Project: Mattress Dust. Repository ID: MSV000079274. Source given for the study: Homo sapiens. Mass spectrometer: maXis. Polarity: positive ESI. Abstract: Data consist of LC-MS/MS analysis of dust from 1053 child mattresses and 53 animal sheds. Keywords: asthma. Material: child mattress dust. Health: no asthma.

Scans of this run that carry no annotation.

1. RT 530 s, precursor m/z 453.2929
133.087 / 660; 177.111 / 884; 369.298 / 2798; 370.297 / 2900; 371.308 / 819; 377.222 / 766; 450.773 / 654; 453.290 / 10000

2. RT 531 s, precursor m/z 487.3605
485.305 / 2839; 487.362 / 10000

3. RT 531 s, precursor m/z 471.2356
142.938 / 2576; 471.234 / 10000

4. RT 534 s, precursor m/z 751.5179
133.086 / 204; 183.217 / 170; 751.517 / 10000

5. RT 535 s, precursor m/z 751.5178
751.518 / 10000

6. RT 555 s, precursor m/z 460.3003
133.084 / 900; 333.195 / 1031; 460.299 / 10000

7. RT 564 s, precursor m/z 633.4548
633.454 / 10000

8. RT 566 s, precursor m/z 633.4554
633.456 / 10000

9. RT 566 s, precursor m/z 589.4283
589.332 / 184; 589.429 / 10000

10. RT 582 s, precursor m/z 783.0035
133.087 / 970; 144.074 / 792; 166.090 / 548; 177.113 / 544; 188.102 / 684; 210.115 / 619; 221.141 / 849; 254.143 / 858; 333.186 / 816; 377.219 / 1040; 421.233 / 600; 783.003 / 10000

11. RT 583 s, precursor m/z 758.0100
133.086 / 10000; 144.077 / 8403; 166.090 / 7974; 177.112 / 9917; 188.103 / 3994; 210.116 / 3357; 221.138 / 4438; 232.128 / 2581; 289.168 / 2510; 311.298 / 3760; 333.185 / 3579; 375.199 / 1984; 377.213 / 3926; 421.240 / 3328

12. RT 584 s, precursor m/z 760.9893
133.086 / 1080; 144.078 / 747; 166.092 / 846; 177.111 / 846; 188.102 / 863; 210.116 / 420; 221.138 / 562; 232.135 / 434; 311.293 / 631; 333.186 / 440; 377.214 / 515; 413.302 / 403; 421.246 / 391; 760.988 / 10000

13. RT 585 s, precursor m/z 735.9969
133.087 / 10000; 144.078 / 4634; 166.089 / 6689; 177.113 / 6143; 188.105 / 2988; 210.116 / 2102; 221.135 / 2834; 300.229 / 1829; 333.190 / 2495; 375.199 / 1700; 377.212 / 4451; 421.243 / 2349; 595.331 / 1672; 734.444 / 2349

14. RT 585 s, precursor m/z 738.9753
133.086 / 486; 144.076 / 923; 166.089 / 728; 177.113 / 650; 188.102 / 386; 210.117 / 417; 232.126 / 274; 311.292 / 311; 333.186 / 398; 377.217 / 602; 421.240 / 288; 735.524 / 351; 736.524 / 665; 738.975 / 10000

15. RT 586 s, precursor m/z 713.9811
102.066 / 1295; 133.086 / 10000; 144.075 / 3955; 166.091 / 3621; 175.096 / 1306; 177.113 / 4763; 188.101 / 3591; 221.137 / 1827; 311.295 / 2729; 331.170 / 1236; 333.188 / 3088; 377.212 / 2461; 419.219 / 1224; 421.241 / 2227

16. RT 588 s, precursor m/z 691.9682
133.085 / 9988; 144.077 / 10000; 166.087 / 5842; 177.112 / 8046; 188.104 / 4023; 210.115 / 2098; 221.137 / 2968; 289.163 / 2016; 311.293 / 2223; 333.186 / 5665; 377.215 / 5492; 421.239 / 3351; 595.334 / 2172; 690.079 / 2058

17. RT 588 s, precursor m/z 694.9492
133.087 / 333; 144.077 / 630; 166.088 / 512; 177.113 / 759; 210.116 / 196; 311.296 / 227; 313.309 / 347; 333.187 / 519; 377.215 / 335; 421.239 / 250; 507.271 / 220; 691.496 / 1193; 692.500 / 848; 694.948 / 10000

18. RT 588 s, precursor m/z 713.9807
133.086 / 10000; 144.076 / 5083; 166.089 / 4917; 177.110 / 6050; 188.098 / 2815; 210.113 / 2563; 311.296 / 3193; 377.216 / 3591

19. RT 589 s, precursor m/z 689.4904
124.083 / 2241; 133.086 / 10000; 144.077 / 4722; 166.090 / 3691; 177.112 / 7881; 188.102 / 3262; 210.113 / 2018; 221.136 / 2917; 309.191 / 1770; 311.291 / 4873; 312.296 / 1587; 333.187 / 2776; 377.213 / 2289; 421.238 / 3708

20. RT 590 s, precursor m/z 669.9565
102.067 / 2368; 133.087 / 10000; 144.076 / 8721; 166.089 / 6602; 177.113 / 9473; 188.102 / 3899; 221.137 / 3325; 232.133 / 2595; 311.292 / 6602; 333.188 / 4604; 377.215 / 5430; 421.236 / 2524; 441.317 / 2632; 669.958 / 2678

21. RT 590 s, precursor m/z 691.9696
133.086 / 10000; 144.076 / 4010; 166.091 / 6404; 177.111 / 7062; 188.103 / 3671; 210.114 / 4051; 221.139 / 4690; 222.142 / 2355; 276.153 / 2294; 311.295 / 3512; 313.305 / 2575; 333.192 / 2435; 334.180 / 2374; 377.218 / 4530

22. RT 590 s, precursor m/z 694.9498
134.091 / 807; 144.076 / 916; 166.092 / 616; 177.109 / 817; 188.106 / 631; 221.141 / 756; 333.193 / 1179; 377.209 / 621; 691.493 / 3554; 692.499 / 2738; 694.947 / 10000

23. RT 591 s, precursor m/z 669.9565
124.082 / 1693; 133.087 / 10000; 144.078 / 6416; 166.089 / 3491; 177.112 / 5068; 188.101 / 3057; 199.122 / 2301; 210.114 / 2725; 311.291 / 7158; 331.168 / 1838; 333.187 / 3425; 377.216 / 6626; 421.243 / 2314; 457.315 / 2222

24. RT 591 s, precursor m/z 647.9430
133.086 / 10000; 134.088 / 2230; 144.076 / 5938; 166.091 / 6362; 177.112 / 8473; 188.101 / 3323; 221.135 / 4416; 232.129 / 2230; 311.294 / 2973; 333.189 / 3797; 334.193 / 2546; 375.200 / 2342; 377.216 / 5259; 413.280 / 2468

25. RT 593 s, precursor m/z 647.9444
102.067 / 1988; 133.087 / 10000; 144.076 / 7047; 146.093 / 1793; 166.089 / 4332; 177.113 / 7694; 188.103 / 1708; 199.094 / 1857; 289.163 / 2371; 311.295 / 2306; 333.190 / 3222; 334.190 / 1923; 377.214 / 3408; 421.245 / 2361

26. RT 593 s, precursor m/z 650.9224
133.086 / 1039; 144.074 / 941; 166.088 / 452; 177.113 / 1481; 199.094 / 318; 221.140 / 457; 311.300 / 273; 333.189 / 305; 377.218 / 607; 378.218 / 264; 421.240 / 437; 647.471 / 2649; 648.476 / 2574; 650.923 / 10000

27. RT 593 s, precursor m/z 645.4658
117.092 / 2201; 133.087 / 8457; 144.076 / 9917; 166.090 / 3796; 177.113 / 10000; 188.101 / 4800; 221.139 / 2957; 265.163 / 2188; 311.294 / 8335; 312.297 / 2421; 333.190 / 3425; 377.213 / 2695; 415.252 / 2449; 421.240 / 1995

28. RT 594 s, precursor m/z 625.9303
102.068 / 3052; 133.087 / 5938; 144.076 / 7510; 166.091 / 8022; 177.113 / 10000; 188.103 / 3923; 210.113 / 3672; 221.137 / 2296; 283.265 / 2103; 311.293 / 3323; 333.188 / 3594; 377.215 / 4197; 421.241 / 2384; 613.344 / 2277

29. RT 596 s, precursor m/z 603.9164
117.091 / 1371; 133.086 / 7817; 144.076 / 5818; 166.091 / 4313; 177.112 / 10000; 178.110 / 1421; 188.101 / 2582; 210.117 / 1697; 289.163 / 2800; 333.187 / 4255; 375.201 / 1396; 377.213 / 5866; 421.240 / 1822; 569.311 / 1504

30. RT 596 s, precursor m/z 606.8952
133.086 / 586; 144.076 / 942; 166.090 / 629; 177.112 / 402; 178.115 / 289; 188.100 / 348; 221.137 / 271; 333.184 / 385; 377.214 / 614; 378.215 / 339; 441.339 / 265; 603.441 / 5012; 604.445 / 10000; 606.894 / 10000
